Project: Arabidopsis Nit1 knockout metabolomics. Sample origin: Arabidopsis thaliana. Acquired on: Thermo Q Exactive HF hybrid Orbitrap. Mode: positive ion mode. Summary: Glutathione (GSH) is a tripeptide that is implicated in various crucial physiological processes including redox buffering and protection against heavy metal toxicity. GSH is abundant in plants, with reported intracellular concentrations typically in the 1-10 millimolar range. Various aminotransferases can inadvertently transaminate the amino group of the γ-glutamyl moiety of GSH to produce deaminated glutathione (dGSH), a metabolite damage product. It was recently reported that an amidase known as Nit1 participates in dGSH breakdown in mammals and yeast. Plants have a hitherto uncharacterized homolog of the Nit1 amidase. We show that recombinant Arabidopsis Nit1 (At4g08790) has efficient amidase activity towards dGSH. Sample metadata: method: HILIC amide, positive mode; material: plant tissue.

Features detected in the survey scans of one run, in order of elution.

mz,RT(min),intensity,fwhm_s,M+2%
84.0445,3.54,2.8e6,30,-
144.0446,3.54,2.8e6,4,-
598.2501,3.54,2.6e6,8,7
220.0819,3.54,2.4e6,7,-
362.0641,3.54,2.4e6,5,-
111.0554,3.54,2.1e6,15,-
340.0524,3.54,1.7e6,8,-
324.1081,3.54,1.2e6,7,-
92.0370,3.54,1.2e6,6,-
538.2290,3.54,1.0e6,7,-
325.8442,3.55,9.8e5,17,-
373.1286,3.57,9.4e5,11,-
156.1133,3.59,5.9e6,7,-
188.1647,3.59,2.6e6,8,-
205.0498,3.59,2.5e6,7,-
343.1179,3.59,9.3e5,11,-
159.0442,3.60,6.6e6,7,-
302.1238,3.60,1.2e6,12,-
105.0700,3.60,1.1e6,13,-
118.0653,3.61,3.0e6,17,-
100.0758,3.63,7.3e6,7,-
84.0445,3.66,2.7e6,5,-
139.9148,3.66,7.0e6,12,-
200.0920,3.66,4.0e6,9,-
242.8647,3.66,9.0e5,14,-
90.0551,3.68,9.3e5,15,-
139.9148,3.71,7.9e6,3,-
240.8664,3.71,4.1e6,13,-
341.8182,3.71,2.4e6,13,-
134.0813,3.71,1.3e6,4,-
141.9130,3.71,1.1e6,14,-
170.0575,3.71,1.1e6,4,-
442.7697,3.71,1.1e6,12,-
151.0756,3.71,6.4e6,3,-
355.1028,3.71,4.9e6,6,3
109.0650,3.71,4.2e6,3,-
212.1033,3.71,3.9e6,7,-
193.0498,3.71,3.7e6,7,-
184.0607,3.71,3.6e6,3,-
84.0445,3.71,2.9e6,4,-
427.1735,3.71,2.6e6,6,7
369.1185,3.71,2.4e6,15,-
333.1185,3.71,2.0e6,4,-
280.0456,3.71,1.9e6,2,-
420.2234,3.71,1.8e6,3,-
160.0606,3.71,1.8e6,6,-
233.0594,3.71,1.7e6,8,-
116.0707,3.71,1.6e6,44,-
298.0562,3.71,1.5e6,3,-
114.0551,3.71,1.3e6,6,-
139.0392,3.71,1.2e6,2,-
228.0867,3.71,1.2e6,7,-
202.1262,3.71,1.2e6,80,-
181.0861,3.71,9.5e5,10,-
97.0286,3.71,9.1e5,6,-
111.0918,3.71,9.0e5,6,-
282.0613,3.72,8.2e6,2,-
228.1234,3.72,7.4e6,3,-
254.1026,3.72,2.2e6,2,-
109.1014,3.72,1.3e6,4,-
240.0869,3.73,2.3e6,2,-
259.0154,3.73,2.2e6,1,-
348.1658,3.73,1.1e6,7,-
238.0859,3.73,1.1e6,1,-
760.5136,3.73,9.7e5,2,-
432.2597,3.74,3.3e6,4,-
282.0976,3.74,2.4e6,10,-
199.0967,3.74,1.7e6,15,-
158.0814,3.74,1.1e6,6,-
345.1661,3.74,1.1e6,3,-
434.2761,3.74,1.0e6,2,-
98.9843,3.74,9.7e5,2,-
176.0920,3.74,9.6e5,5,-
154.0500,3.74,1.1e6,19,-
399.1058,3.76,2.1e6,8,7
338.0641,3.76,1.5e6,8,-
88.0758,3.80,4.2e6,29,-
130.1592,3.84,1.6e6,7,-
425.1577,3.85,6.6e6,14,7
124.0395,3.85,2.9e6,3,-
353.1923,3.85,2.8e6,10,4
409.1838,3.85,2.7e6,14,-
84.0445,3.85,2.4e6,4,-
174.1127,3.85,1.7e6,15,-
282.1551,3.85,1.5e6,13,-
374.1216,3.85,1.3e6,10,-
125.0711,3.85,1.0e6,60,-
130.1592,3.86,1.9e6,4,-
178.0357,3.86,1.0e6,32,-
85.0649,3.86,9.8e5,11,-
230.1026,3.86,8.9e5,6,-
124.0395,3.87,2.6e6,7,-
84.0445,3.88,1.9e6,3,-
369.1912,3.92,1.2e6,11,-
143.0817,3.94,1.7e6,33,-
130.1592,3.97,1.6e6,4,-
118.0653,4.05,2.4e6,13,-
146.0636,4.05,8.3e6,6,-
381.0951,4.05,5.4e6,4,6
188.1284,4.05,3.0e6,57,-
